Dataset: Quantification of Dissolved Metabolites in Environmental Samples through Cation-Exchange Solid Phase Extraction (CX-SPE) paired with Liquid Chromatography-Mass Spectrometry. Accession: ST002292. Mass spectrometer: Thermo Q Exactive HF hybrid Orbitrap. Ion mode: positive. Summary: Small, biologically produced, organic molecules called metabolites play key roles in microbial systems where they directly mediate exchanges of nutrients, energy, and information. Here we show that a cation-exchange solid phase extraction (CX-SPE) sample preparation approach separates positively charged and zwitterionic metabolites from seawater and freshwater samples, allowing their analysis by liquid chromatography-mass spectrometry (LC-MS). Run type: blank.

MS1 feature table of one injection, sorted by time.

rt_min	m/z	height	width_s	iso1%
6.60	188.129	2.9e4	70	-
6.60	208.170	2.5e4	37	-
6.60	175.017	2.3e4	9	-
6.60	154.086	2.3e4	49	-
6.62	183.113	1.8e4	9	-
6.63	170.081	2.9e4	20	-
6.63	227.029	2.6e4	10	-
6.63	475.144	2.5e4	25	-
6.63	222.076	2.2e4	17	-
6.63	156.991	1.7e4	11	-
6.65	226.036	5.1e4	15	-
6.65	216.124	2.4e4	12	-
6.65	227.708	2.1e4	49	-
6.65	352.047	2.0e4	6	-
6.66	189.095	3.4e4	25	-
6.66	135.044	2.8e4	37	-
6.66	150.092	2.5e4	83	-
6.66	88.051	2.5e4	32	-
6.66	657.256	2.3e4	33	-
6.66	475.297	2.0e4	9	-
6.66	330.264	1.6e4	13	-
6.68	550.710	4.5e4	26	-
6.68	193.002	3.8e4	118	-
6.68	252.940	1.7e4	6	-
6.68	67.030	1.6e4	10	-
6.70	339.621	1.3e5	33	39
6.70	257.152	9.0e4	23	-
6.70	252.049	4.1e4	34	-
6.70	477.227	2.6e4	16	-
6.70	185.129	2.3e4	11	-
6.70	261.122	2.1e4	16	-
6.70	381.178	2.1e4	8	-
6.70	388.254	1.7e4	8	-
6.71	210.074	1.0e5	20	-
6.71	290.269	6.8e4	412	-
6.71	294.033	3.8e4	40	-
6.71	237.123	2.9e4	26	-
6.71	179.118	2.3e4	10	-
6.71	167.118	2.2e4	6	-
6.71	207.124	2.0e4	16	-
6.73	336.148	6.6e4	219	-
6.73	461.140	5.6e4	33	-
6.73	467.147	3.7e4	34	-
6.73	114.055	3.5e4	16	-
6.73	132.066	3.3e4	27	-
6.73	369.101	2.4e4	18	-
6.73	61.068	1.9e4	13	-
6.73	209.129	1.7e4	8	-
6.73	227.183	1.6e4	7	-
6.74	447.159	6.9e4	35	-
6.74	445.667	4.8e4	15	-
6.74	168.066	3.6e4	31	-
6.74	250.942	2.4e4	8	-
6.74	245.079	2.3e4	20	-
6.74	217.107	2.2e4	8	-
6.74	148.097	2.2e4	28	-
6.74	406.057	2.0e4	7	-
6.74	314.018	2.0e4	12	-
6.74	318.301	1.9e4	15	-
6.74	202.108	1.8e4	7	-
6.74	240.233	1.7e4	6	-
6.76	446.168	1.5e5	41	-
6.76	188.071	4.3e4	21	-
6.76	579.688	2.7e4	22	-
6.76	194.129	2.2e4	14	-
6.76	153.102	1.9e4	6	-
6.76	370.187	1.8e4	5	-
6.76	177.114	1.8e4	18	-
6.77	257.152	8.4e4	8	-
6.77	503.124	6.3e4	39	-
6.77	166.975	6.2e4	61	-
6.77	406.204	3.0e4	38	-
6.77	232.137	2.5e4	17	-
6.77	379.172	2.0e4	14	-
6.77	297.192	2.0e4	10	-
6.77	103.956	1.9e4	12	-
6.77	234.186	1.9e4	7	-
6.77	121.076	1.7e4	7	-
6.77	184.170	1.5e4	7	-
6.79	358.163	4.7e4	48	-
6.79	225.123	2.2e4	64	-
6.79	371.327	2.1e4	21	-
6.79	216.095	1.9e4	9	-
6.81	212.033	1.1e5	60	-
6.81	167.045	2.0e4	30	-
6.81	335.159	1.9e4	10	-
6.82	656.254	8.8e4	36	-
6.82	112.062	2.0e4	20	-
6.82	78.956	2.0e4	8	-
6.82	82.053	1.9e4	10	-
6.84	89.072	1.5e5	19	-
6.84	284.186	6.9e4	23	-
6.84	163.017	5.5e4	12	-
6.84	313.996	2.4e4	6	-
6.84	301.203	1.9e4	6	-
6.84	106.066	1.5e4	8	-
6.85	94.053	2.3e4	11	-
6.85	159.028	2.2e4	7	-
6.87	199.181	9.2e4	52	-
6.87	226.211	3.1e4	64	-
